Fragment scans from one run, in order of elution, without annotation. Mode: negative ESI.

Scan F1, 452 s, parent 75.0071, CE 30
75.0070:100 68.8433:5

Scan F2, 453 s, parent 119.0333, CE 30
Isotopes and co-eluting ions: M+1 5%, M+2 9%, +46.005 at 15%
71.0123:100 59.0123:46

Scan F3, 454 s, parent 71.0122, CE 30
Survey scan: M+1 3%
71.0121:100 65.7436:15

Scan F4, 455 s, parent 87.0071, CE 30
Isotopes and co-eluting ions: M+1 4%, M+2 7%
87.0071:100 78.4276:51

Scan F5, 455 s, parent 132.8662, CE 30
132.8662:100 130.5926:1 102.1200:1 101.5809:1 64.7573:1 60.3264:1 50.7567:1

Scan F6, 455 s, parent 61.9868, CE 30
61.9867:100

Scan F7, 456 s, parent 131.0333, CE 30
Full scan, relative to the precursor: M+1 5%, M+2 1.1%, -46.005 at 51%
113.0232:60 112.1181:42 85.0280:100 54.9234:44

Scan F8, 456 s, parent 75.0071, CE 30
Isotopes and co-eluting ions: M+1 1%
75.0071:100

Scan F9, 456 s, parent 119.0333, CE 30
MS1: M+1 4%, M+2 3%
89.0478:21 71.0124:100 59.0122:35

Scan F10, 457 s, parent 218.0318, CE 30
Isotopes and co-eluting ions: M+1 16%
212.2010:55 90.0263:56 65.0073:59 59.0124:100

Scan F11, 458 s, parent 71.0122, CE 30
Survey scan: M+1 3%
71.0122:100 61.1835:12

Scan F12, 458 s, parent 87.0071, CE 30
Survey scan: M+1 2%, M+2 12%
87.0071:100 74.7864:19

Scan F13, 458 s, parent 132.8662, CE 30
132.8661:100 95.3177:1 77.6481:1 54.8195:1

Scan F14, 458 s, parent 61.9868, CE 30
61.9867:100 53.9764:1

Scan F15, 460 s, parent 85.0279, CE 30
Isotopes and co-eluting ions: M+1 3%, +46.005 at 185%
74.0751:55 63.0521:65 55.0173:100

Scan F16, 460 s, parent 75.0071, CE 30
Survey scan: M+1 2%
75.0071:100 55.0347:5

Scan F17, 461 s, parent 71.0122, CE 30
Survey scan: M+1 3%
71.0122:100 56.2896:7

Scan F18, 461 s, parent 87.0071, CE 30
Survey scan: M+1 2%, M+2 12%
87.0070:100 50.2089:22

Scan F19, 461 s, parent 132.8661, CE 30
132.8661:100 117.7425:2 99.5516:2 86.2842:2 69.6585:2 68.8670:2 68.2861:2 63.7720:2

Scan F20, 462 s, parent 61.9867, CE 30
61.9867:100

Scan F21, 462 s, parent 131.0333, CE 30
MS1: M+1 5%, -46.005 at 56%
121.3556:24 117.4128:18 113.5923:21 113.0228:36 111.5127:16 85.0279:100 77.6164:16 56.1740:19 55.2606:15

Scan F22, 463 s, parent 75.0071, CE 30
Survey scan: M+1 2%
75.0071:100 62.2477:5 56.8867:5

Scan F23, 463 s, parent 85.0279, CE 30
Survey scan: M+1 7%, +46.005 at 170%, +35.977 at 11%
51.1468:100

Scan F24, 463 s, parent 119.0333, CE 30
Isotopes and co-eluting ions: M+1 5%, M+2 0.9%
90.0307:8 71.0123:100 59.0122:50

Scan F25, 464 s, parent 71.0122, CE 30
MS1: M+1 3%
71.0123:100 68.4596:7 67.0820:8 63.4969:7

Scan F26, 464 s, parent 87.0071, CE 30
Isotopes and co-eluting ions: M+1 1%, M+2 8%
87.0070:100 85.0292:12 78.9467:15 77.9169:13 73.0251:14 72.0577:17 66.9381:14

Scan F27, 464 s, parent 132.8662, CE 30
132.8661:100 50.7960:2

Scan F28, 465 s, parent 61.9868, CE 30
61.9867:100

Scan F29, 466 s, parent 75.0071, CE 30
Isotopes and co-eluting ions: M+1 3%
75.0071:100 72.9915:6 64.1976:4 64.1671:4 58.9467:4

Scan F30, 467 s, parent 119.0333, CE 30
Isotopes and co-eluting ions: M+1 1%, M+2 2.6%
71.0123:100 65.8566:12 65.6363:14 59.0122:28 51.9869:13

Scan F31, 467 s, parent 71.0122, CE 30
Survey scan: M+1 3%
71.0122:100 62.6688:14 54.8662:13 50.1143:13

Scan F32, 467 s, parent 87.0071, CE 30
87.0072:100 50.1731:20

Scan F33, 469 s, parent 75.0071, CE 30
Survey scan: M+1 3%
75.0071:100 72.9916:6

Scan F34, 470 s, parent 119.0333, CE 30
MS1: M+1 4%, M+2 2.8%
90.9068:11 71.0120:62 59.0121:100 55.0169:12

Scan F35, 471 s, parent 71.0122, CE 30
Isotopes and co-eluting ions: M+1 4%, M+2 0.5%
71.0121:100 60.1967:46 58.7572:42

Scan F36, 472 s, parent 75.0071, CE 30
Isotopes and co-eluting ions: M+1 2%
75.0071:100

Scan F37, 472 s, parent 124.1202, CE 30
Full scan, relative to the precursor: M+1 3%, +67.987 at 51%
124.1204:100 101.8957:15 79.9559:75 54.8989:14

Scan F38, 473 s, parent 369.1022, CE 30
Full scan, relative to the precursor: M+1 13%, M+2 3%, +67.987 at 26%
323.0974:100 261.1030:14 169.9517:14 165.9850:15 161.0442:17 113.0224:15

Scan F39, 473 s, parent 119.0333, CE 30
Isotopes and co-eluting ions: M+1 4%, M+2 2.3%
87.1152:7 71.0123:39 59.0123:100

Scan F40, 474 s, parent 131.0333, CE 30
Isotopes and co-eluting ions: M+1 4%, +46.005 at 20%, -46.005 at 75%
113.0223:63 85.0280:100 72.0763:42 65.3721:41

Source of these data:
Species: Homo sapiens
Instrument: Thermo Q Exactive Plus Orbitrap
Preparation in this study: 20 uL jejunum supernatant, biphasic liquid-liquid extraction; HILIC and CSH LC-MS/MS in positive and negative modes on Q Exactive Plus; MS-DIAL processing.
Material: jejunum lumen supernatant
Time: time point 1
Method: HILIC, negative mode
Sample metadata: factor: Time point 1
Data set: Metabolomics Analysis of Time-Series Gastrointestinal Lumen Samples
